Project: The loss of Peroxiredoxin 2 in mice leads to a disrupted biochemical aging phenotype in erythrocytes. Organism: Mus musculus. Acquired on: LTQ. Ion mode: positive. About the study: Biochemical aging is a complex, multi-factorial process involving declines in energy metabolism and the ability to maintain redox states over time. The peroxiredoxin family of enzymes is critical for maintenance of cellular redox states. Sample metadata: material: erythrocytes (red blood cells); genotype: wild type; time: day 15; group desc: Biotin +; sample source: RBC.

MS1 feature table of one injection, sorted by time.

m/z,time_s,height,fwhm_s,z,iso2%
584.2,358,1.5e4,4,-,-
877.5,358,1.3e4,2,-,-
489.4,358,1.3e4,3,-,-
243.2,358,1.2e4,11,-,-
225.2,358,1.2e4,11,-,-
904.8,358,1.0e4,1,-,-
370.2,358,9.8e3,2,-,-
844.3,358,5.7e4,3,1,-
384.1,358,3.5e4,2,-,-
797.5,358,2.7e4,3,-,-
843.3,358,1.9e4,2,-,-
385.3,358,1.7e4,4,-,-
664.5,358,1.6e4,4,-,-
338.3,358,5.0e4,2,-,-
651.4,358,1.0e4,4,-,-
440.1,359,4.7e4,2,-,-
361.9,359,2.3e4,3,-,-
299.3,359,1.6e4,12,-,-
894.6,359,1.4e4,2,-,-
847.5,359,1.0e4,3,-,-
656.7,359,9.4e3,4,-,-
794.4,359,3.9e4,2,-,-
839.7,359,2.6e4,2,-,-
479.4,359,2.4e4,4,-,-
153.1,359,2.0e4,2,-,-
333.2,359,1.5e4,4,-,-
499.2,359,1.0e4,4,-,-
705.5,360,6.9e4,2,1,-
820.4,360,5.9e4,3,-,-
795.6,360,5.5e4,2,-,-
513.3,360,2.5e4,3,-,-
400.5,360,1.6e4,4,-,-
888.7,360,1.5e4,3,-,-
821.6,360,5.1e4,4,-,-
496.6,360,3.6e4,3,-,-
503.4,360,3.4e4,3,-,-
745.4,360,3.4e4,4,-,-
624.2,360,2.7e4,2,-,-
469.2,360,2.3e4,3,-,-
612.3,360,1.4e4,6,-,-
985.6,360,1.4e4,3,-,-
849.8,360,1.2e4,5,-,-
819.5,360,5.9e4,4,-,-
524.0,360,2.9e4,4,-,-
793.4,360,2.6e4,10,-,-
260.4,360,2.4e4,4,-,-
830.8,360,2.4e4,3,-,-
694.8,360,1.8e4,3,-,-
873.5,360,1.7e4,5,-,-
316.4,360,1.0e4,2,-,-
674.6,360,9.4e3,4,-,-
505.3,360,9.4e3,4,-,-
685.2,360,9.3e3,4,-,-
495.2,361,6.7e4,3,-,-
468.2,361,2.9e4,5,-,-
510.1,361,2.1e4,2,-,-
246.2,361,1.9e4,3,-,-
800.0,361,5.6e4,2,-,-
512.4,361,4.6e4,3,-,-
720.5,361,3.8e4,3,1,-
794.7,361,3.8e4,1,-,-
459.1,361,3.3e4,1,-,-
524.8,361,3.1e4,4,-,-
508.1,361,1.4e4,3,-,-
530.3,361,1.3e4,4,-,-
773.7,361,1.2e4,5,-,-
528.7,362,2.8e4,4,-,-
605.5,362,1.3e4,2,-,-
645.2,362,1.2e4,5,-,-
364.5,362,3.8e4,3,-,-
208.3,362,2.6e4,3,-,-
854.7,362,1.1e4,2,-,-
536.4,362,9.4e3,4,-,-
497.2,363,1.6e4,5,-,-
779.0,363,1.4e4,3,-,-
154.4,363,9.3e3,2,-,-
130.2,363,5.4e4,8,-,-
764.4,363,1.6e4,3,1,-
343.4,363,1.0e4,2,-,-
657.9,363,9.5e3,3,-,-
495.4,363,5.0e4,9,-,-
372.2,363,1.6e4,4,-,-
642.3,363,1.5e4,3,-,-
945.9,363,1.5e4,3,-,-
133.1,364,3.5e4,4,-,-
792.5,364,3.2e4,7,-,-
423.5,364,1.5e4,2,-,-
311.2,364,1.0e4,2,-,-
814.7,364,4.6e4,4,-,-
835.2,364,3.9e4,1,-,-
794.4,364,3.9e4,3,-,-
843.5,364,3.6e4,3,-,-
796.6,364,3.3e4,7,-,-
494.2,364,1.3e4,5,-,-
357.3,364,1.2e4,4,-,-
115.3,364,1.1e4,3,-,-
393.5,365,5.9e4,5,-,-
129.1,365,4.7e4,8,-,-
218.1,365,2.8e4,4,-,-
213.0,365,2.4e4,2,-,-
853.1,365,2.0e4,3,-,-
290.3,365,1.4e4,4,-,-
868.8,365,9.4e3,3,-,-
390.3,365,4.7e4,4,-,-
362.1,365,3.4e4,6,-,-
664.5,365,2.4e4,2,-,-
652.3,365,2.2e4,3,-,-
238.1,365,1.8e4,5,-,-
340.4,365,1.7e4,6,-,-
373.4,365,1.6e4,2,-,-
909.3,365,1.6e4,4,-,-
248.2,365,1.4e4,5,-,-
882.2,365,1.3e4,2,-,-
584.4,365,1.0e4,2,-,-
779.6,365,9.7e3,3,-,-
797.5,366,4.0e4,5,-,-
851.3,366,3.6e4,4,-,-
841.5,366,3.5e4,2,-,-
447.2,366,3.4e4,2,-,-
862.5,366,2.7e4,4,-,-
837.8,366,2.3e4,10,-,-
592.5,366,2.2e4,3,-,-
703.3,366,2.0e4,2,-,-
847.7,366,2.0e4,3,-,-
653.3,366,1.9e4,3,-,-
768.4,366,1.8e4,2,-,-
870.3,366,1.8e4,2,-,-
600.1,366,1.8e4,4,-,-
899.5,366,1.6e4,5,-,-
690.0,366,1.6e4,3,-,-
754.9,366,1.6e4,4,-,-
753.1,366,1.5e4,5,-,-
386.6,366,1.5e4,3,-,-
363.1,366,1.4e4,4,-,-
833.7,366,6.1e4,1,-,-
843.1,366,5.8e4,3,-,-
424.4,366,5.6e4,4,-,-
817.5,366,5.3e4,3,-,-
823.8,366,5.2e4,2,-,-
894.4,366,4.6e4,3,1,-
838.9,366,4.4e4,3,-,-
903.6,366,2.8e4,9,1,-
848.5,366,2.6e4,3,1,-
547.3,366,2.5e4,2,-,-
855.2,366,2.3e4,5,-,-
650.3,366,2.2e4,11,-,-
461.3,366,2.0e4,4,-,-
731.7,366,1.9e4,2,-,-
536.2,366,1.8e4,4,-,-
859.8,366,1.8e4,3,-,-
491.2,366,1.5e4,3,-,-
519.3,366,1.4e4,4,-,-
350.3,366,1.3e4,6,-,-
502.3,366,1.2e4,2,-,-
468.0,366,5.1e4,5,-,-
331.9,366,4.3e4,8,-,-
842.4,366,4.1e4,5,-,-
681.3,366,3.2e4,4,-,-
484.2,366,3.2e4,5,-,-
821.6,366,2.9e4,6,-,-
896.5,366,2.7e4,6,-,-
524.2,366,2.7e4,13,-,-
850.3,366,2.5e4,2,-,-
680.3,366,2.3e4,5,-,-
237.1,366,2.1e4,23,-,-
871.6,366,2.0e4,3,-,-
369.5,366,2.0e4,5,-,-
700.7,366,1.9e4,4,-,-
591.4,366,1.5e4,6,-,-
492.1,366,1.4e4,5,-,-
352.5,366,1.3e4,6,-,-
608.0,366,1.1e4,3,-,-
349.5,366,1.1e4,3,-,-
379.2,366,1.0e4,4,-,-
718.4,367,6.2e4,3,1,-
425.3,367,6.2e4,4,-,-
218.4,367,5.4e4,5,-,-
703.6,367,4.4e4,2,-,-
103.2,367,4.3e4,18,-,-
478.0,367,3.9e4,4,-,-
775.4,367,3.6e4,4,1,-
647.0,367,3.4e4,2,-,-
160.3,367,3.3e4,16,-,-
319.8,367,3.1e4,2,-,-
456.1,367,3.1e4,6,-,-
305.2,367,3.0e4,3,-,-
301.1,367,2.7e4,19,-,-
548.5,367,2.6e4,5,-,-
368.3,367,2.5e4,7,-,-
244.1,367,2.4e4,5,-,-
381.4,367,1.9e4,3,-,-
493.5,367,1.7e4,3,-,-
216.1,367,1.6e4,6,-,-
914.4,367,1.5e4,4,-,-
736.3,367,1.5e4,5,-,-
752.5,367,1.4e4,6,-,-
276.1,367,1.3e4,4,-,-
341.3,367,1.2e4,7,-,-
400.1,367,1.1e4,4,-,-
802.3,367,7.1e4,4,-,-
324.3,367,6.9e4,11,-,-
332.7,367,4.4e4,13,-,-
387.4,367,2.9e4,3,-,-
799.5,367,2.9e4,8,-,-
897.6,367,2.9e4,5,-,-
698.3,367,2.8e4,3,-,-
496.7,367,2.5e4,5,-,-
884.2,367,2.2e4,5,-,-
343.1,367,2.1e4,7,-,-
310.3,367,2.0e4,2,-,-
735.8,367,1.9e4,3,-,-
546.2,367,1.9e4,4,-,-
516.8,367,1.7e4,5,-,-
539.2,367,1.7e4,3,-,-
781.7,367,1.4e4,4,-,-
543.4,367,1.2e4,11,-,-
660.4,368,4.4e4,4,-,-
322.7,368,4.3e4,4,-,-
891.0,368,4.0e4,3,-,-
256.2,368,3.3e4,20,-,-
699.3,368,3.3e4,2,-,-
844.5,368,3.2e4,4,-,-
504.2,368,3.0e4,12,-,-
697.2,368,3.0e4,3,-,-
733.5,368,2.9e4,2,1,-
692.1,368,2.1e4,3,-,-
465.4,368,1.6e4,3,-,-
243.0,368,1.4e4,4,-,-
526.1,368,7.7e4,4,-,-
307.0,368,7.7e4,12,-,-
659.8,368,7.5e4,2,-,-
329.9,368,7.5e4,11,-,-
774.4,368,6.1e4,5,-,-
662.2,368,3.9e4,3,-,-
900.8,368,3.5e4,3,1,-
507.2,368,3.3e4,9,-,-
273.2,368,3.1e4,6,-,-
675.3,368,2.7e4,3,-,-
318.6,368,2.7e4,6,-,-
470.2,368,2.7e4,10,-,-
490.3,368,2.6e4,9,-,-
264.1,368,2.5e4,9,-,-
498.1,368,2.5e4,11,-,-
345.3,368,2.5e4,3,-,-
578.6,368,2.2e4,3,-,-
690.4,368,2.2e4,3,-,-
923.4,368,2.1e4,4,-,-
721.9,368,2.0e4,3,-,-
868.3,368,2.0e4,5,-,-
737.0,368,1.7e4,5,-,-
780.6,368,1.6e4,4,-,-
315.2,368,1.6e4,5,-,-
452.2,368,1.5e4,5,-,-
912.3,368,1.5e4,6,-,-
145.2,368,1.4e4,2,-,-
141.2,368,1.2e4,6,-,-
749.7,368,1.0e4,3,-,-
803.4,368,7.3e4,4,-,-
801.6,368,7.1e4,7,-,-
876.5,368,5.6e4,4,1,-
213.0,368,5.1e4,3,-,-
356.2,368,4.8e4,7,-,-
637.7,368,4.8e4,2,-,-
427.2,368,4.6e4,12,-,-
189.0,368,3.5e4,8,-,-
423.2,368,3.3e4,3,-,-
269.2,368,3.2e4,16,-,-
240.1,368,2.6e4,4,-,-
215.1,368,2.5e4,6,-,-
869.5,368,2.3e4,6,-,-
663.5,368,2.2e4,6,-,-
403.4,368,2.2e4,3,-,-
538.2,368,2.1e4,5,-,-
367.4,368,2.0e4,9,-,-
334.0,368,2.0e4,3,-,-
316.2,368,1.8e4,6,-,-
885.9,368,1.8e4,4,-,-
644.2,368,1.8e4,10,-,-
770.2,368,1.7e4,9,-,-
499.3,368,1.5e4,9,-,-
898.5,368,1.4e4,3,-,-
863.5,368,1.3e4,7,-,-
827.6,369,7.1e4,2,-,-
813.3,369,7.1e4,4,-,-
802.8,369,6.5e4,6,-,-
615.5,369,5.7e4,3,-,-
746.5,369,5.5e4,5,-,-
766.5,369,4.9e4,5,1,-
698.0,369,4.6e4,7,-,-
760.1,369,3.4e4,3,1,-
711.8,369,3.4e4,3,-,-
892.4,369,3.4e4,2,-,-
875.6,369,3.2e4,4,-,-
235.1,369,3.1e4,12,-,-
900.0,369,3.1e4,5,-,-
361.4,369,3.0e4,11,-,-
463.4,369,2.4e4,6,-,-
773.5,369,2.1e4,7,-,-
665.7,369,2.1e4,3,-,-
371.2,369,2.0e4,8,-,-
652.6,369,1.9e4,2,-,-
649.1,369,1.9e4,5,-,-
695.1,369,1.6e4,5,-,-
715.3,369,1.5e4,4,-,-
291.3,369,1.1e4,4,-,-
616.3,369,3.9e4,3,-,-
405.3,369,3.8e4,4,-,-
220.1,369,3.3e4,10,-,-
450.3,369,3.1e4,4,-,-
467.0,369,3.1e4,2,-,-
414.3,369,3.0e4,12,-,-
873.5,369,2.7e4,5,-,-
287.1,369,2.4e4,6,-,-
258.2,369,2.3e4,5,-,-
266.4,369,2.3e4,4,-,-
523.4,369,2.2e4,9,-,-
311.3,369,2.2e4,8,-,-
471.1,369,2.2e4,4,-,-
162.2,369,2.1e4,5,-,-
757.6,369,1.8e4,5,-,-
472.2,369,1.8e4,8,-,-
917.5,369,1.6e4,9,-,-
674.3,369,1.4e4,5,-,-
939.5,369,1.3e4,4,-,-
143.2,369,1.2e4,9,-,-
307.3,370,6.5e4,3,-,-
312.4,370,5.7e4,2,-,-
489.4,370,4.7e4,6,-,-
593.4,370,4.5e4,3,1,-
192.0,370,3.7e4,8,-,-
328.0,370,3.3e4,6,-,-
482.7,370,3.2e4,4,-,-
297.0,370,3.2e4,14,-,-
497.3,370,2.6e4,6,-,-
515.1,370,2.5e4,2,-,-
404.3,370,2.3e4,5,-,-
777.2,370,2.3e4,6,-,-
626.3,370,2.2e4,4,-,-
738.0,370,1.3e4,2,-,-
571.4,370,4.9e4,4,-,-
818.3,370,4.6e4,8,-,-
400.4,370,4.5e4,3,-,-
393.1,370,4.2e4,9,-,-
823.0,370,4.1e4,2,-,-
449.9,370,3.9e4,6,-,-
399.2,370,3.7e4,7,-,-
840.2,370,3.3e4,3,-,-
816.2,370,3.1e4,3,-,-
745.6,370,3.1e4,3,-,-
496.2,370,2.9e4,11,-,-
573.7,370,2.5e4,2,-,-
930.0,370,2.5e4,11,-,-
839.2,370,2.2e4,2,-,-
841.9,370,2.0e4,5,-,-
480.4,370,1.7e4,14,-,-
302.1,370,5.7e4,4,-,-
406.8,370,3.9e4,6,-,-
549.6,370,3.5e4,4,-,-
428.1,370,3.3e4,7,-,-
294.1,370,3.2e4,3,-,-
416.2,370,2.5e4,4,-,-
314.2,370,2.3e4,11,-,-
837.3,370,2.1e4,9,-,-
347.1,370,2.1e4,8,-,-
457.1,370,1.8e4,5,-,-
913.4,370,1.8e4,4,-,-
306.5,371,5.4e4,2,-,-
304.7,371,4.2e4,4,-,-
232.1,371,3.6e4,11,-,-
540.4,371,3.2e4,9,-,-
104.2,371,2.9e4,7,-,-
563.6,371,2.4e4,5,-,-
248.1,371,2.2e4,8,-,-
882.6,371,2.2e4,6,1,-
607.4,371,2.1e4,2,-,-
546.3,371,2.1e4,3,-,-
512.3,371,1.6e4,6,-,-
263.1,371,1.6e4,11,-,-
302.8,371,7.5e4,4,-,-
224.0,371,7.0e4,23,-,-
810.0,371,5.8e4,3,-,-
772.5,371,3.5e4,5,-,-
510.3,371,3.4e4,9,-,-
320.7,371,3.3e4,15,-,-
886.4,371,3.0e4,12,-,-
702.7,371,2.7e4,4,-,-
473.1,371,2.7e4,4,-,-
679.4,371,2.6e4,6,-,-
283.7,371,2.4e4,4,-,-
476.4,371,2.4e4,9,-,-
370.1,371,2.3e4,6,-,-
337.7,371,2.1e4,5,-,-
334.6,371,2.0e4,2,-,-
582.8,371,1.8e4,2,-,-
566.5,371,1.4e4,5,-,-
854.0,372,6.6e4,3,-,-
382.1,372,6.0e4,5,-,-
891.3,372,5.8e4,4,-,-
282.7,372,5.4e4,2,-,-
303.9,372,5.1e4,8,-,-
